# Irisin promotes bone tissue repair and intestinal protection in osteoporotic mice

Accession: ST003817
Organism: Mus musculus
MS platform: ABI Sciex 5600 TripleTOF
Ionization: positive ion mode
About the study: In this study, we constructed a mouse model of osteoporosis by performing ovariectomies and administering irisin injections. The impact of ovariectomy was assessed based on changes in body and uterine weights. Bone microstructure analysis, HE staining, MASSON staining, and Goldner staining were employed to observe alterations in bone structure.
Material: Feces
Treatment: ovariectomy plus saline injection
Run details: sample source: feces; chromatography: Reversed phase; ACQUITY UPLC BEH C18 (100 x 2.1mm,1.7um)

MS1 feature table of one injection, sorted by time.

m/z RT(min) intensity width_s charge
479.1874 1.88 2.7e6 5 -
289.1548 1.88 2.2e6 5 -
290.1716 1.88 2.0e6 26 -
344.1819 1.88 1.9e6 16 -
285.1448 1.88 1.8e6 18 -
292.1394 1.88 1.8e6 7 -
250.1653 1.88 1.6e6 15 -
261.0607 1.88 1.5e6 7 -
313.1763 1.88 1.5e6 31 -
206.0450 1.88 1.3e6 9 -
358.1503 1.88 1.2e6 13 -
245.1861 1.88 1.2e6 5 -
308.1710 1.88 1.1e6 14 -
409.1820 1.88 1.1e6 7 -
338.1715 1.88 9.4e5 51 -
256.1184 1.88 9.3e5 11 -
244.1181 1.89 5.9e6 5 -
412.2080 1.89 4.7e6 5 -
490.1922 1.89 4.6e6 7 1
257.1499 1.89 4.2e6 10 -
299.1967 1.89 4.0e6 9 -
276.1081 1.89 4.0e6 6 -
389.1345 1.89 3.3e6 4 -
95.0495 1.89 3.3e6 7 -
237.0985 1.89 3.1e6 6 -
409.1971 1.89 2.6e6 6 -
93.0703 1.89 2.5e6 7 -
359.2180 1.89 2.2e6 8 -
253.1549 1.89 2.1e6 14 -
217.1183 1.89 1.7e6 9 -
190.0865 1.89 1.4e6 7 -
324.1922 1.89 1.4e6 10 -
237.0870 1.89 1.3e6 7 -
279.1707 1.89 1.3e6 3 -
327.1557 1.89 1.2e6 23 -
343.1868 1.89 1.2e6 14 -
238.1185 1.89 1.2e6 5 -
264.1342 1.89 1.1e6 6 -
322.1768 1.89 1.1e6 4 -
148.1121 1.89 1.1e6 9 -
292.1185 1.89 9.7e5 5 -
291.1552 1.89 9.1e5 8 -
121.0510 1.90 9.5e6 5 -
91.0547 1.90 6.9e6 7 -
118.0654 1.90 5.6e6 7 -
77.0391 1.90 3.9e6 5 -
255.1455 1.90 1.7e6 7 -
209.0921 1.90 1.7e6 9 -
119.0731 1.90 1.6e6 4 -
104.0624 1.90 1.3e6 3 -
396.2131 1.90 1.2e6 3 -
324.1557 1.90 1.2e6 7 -
200.1284 1.90 9.9e5 29 -
167.0837 1.92 9.8e6 6 -
231.1342 1.92 8.9e6 6 1
79.0548 1.92 4.8e6 49 -
200.0918 1.92 4.5e6 8 -
121.0782 1.92 3.2e6 5 -
232.1182 1.92 2.6e6 8 -
450.2453 1.92 1.5e6 10 -
102.0468 1.92 1.4e6 3 -
404.2275 1.92 1.3e6 6 -
212.1030 1.92 1.2e6 7 -
360.2018 1.92 1.1e6 7 -
208.0970 1.92 1.1e6 13 -
281.1067 1.92 9.5e5 3 -
195.1492 1.93 6.0e6 7 -
268.1183 1.93 5.4e6 6 -
329.2074 1.93 5.2e6 11 -
441.1869 1.93 4.7e6 7 1
311.1240 1.93 4.3e6 7 -
295.1291 1.93 4.2e6 5 1
258.2178 1.93 4.1e6 5 -
363.1413 1.93 3.1e6 4 -
213.1346 1.93 2.6e6 5 -
282.1927 1.93 2.5e6 5 -
297.1449 1.93 1.9e6 13 -
244.1545 1.93 1.4e6 15 -
148.0759 1.93 1.4e6 5 -
214.1441 1.93 1.1e6 12 -
221.1285 1.93 1.0e6 5 -
313.1400 1.93 9.3e5 7 -
287.1425 1.93 8.9e5 7 -
379.1866 1.94 7.7e6 5 1
166.0966 1.94 5.3e6 7 -
251.0777 1.94 4.0e6 5 -
346.1976 1.94 3.3e6 11 -
332.1819 1.94 2.2e6 13 -
272.1242 1.94 2.0e6 7 -
240.1343 1.94 1.8e6 8 -
267.0978 1.94 1.1e6 4 -
422.2138 1.94 1.1e6 7 -
132.0808 1.94 9.4e5 9 -
457.1817 1.94 8.9e5 4 -
158.1177 1.95 4.7e6 17 -
294.1814 1.95 3.6e6 7 -
210.1128 1.95 2.1e6 13 -
304.1867 1.95 1.8e6 7 -
384.1152 1.95 1.3e6 4 -
274.0926 1.95 9.3e5 15 -
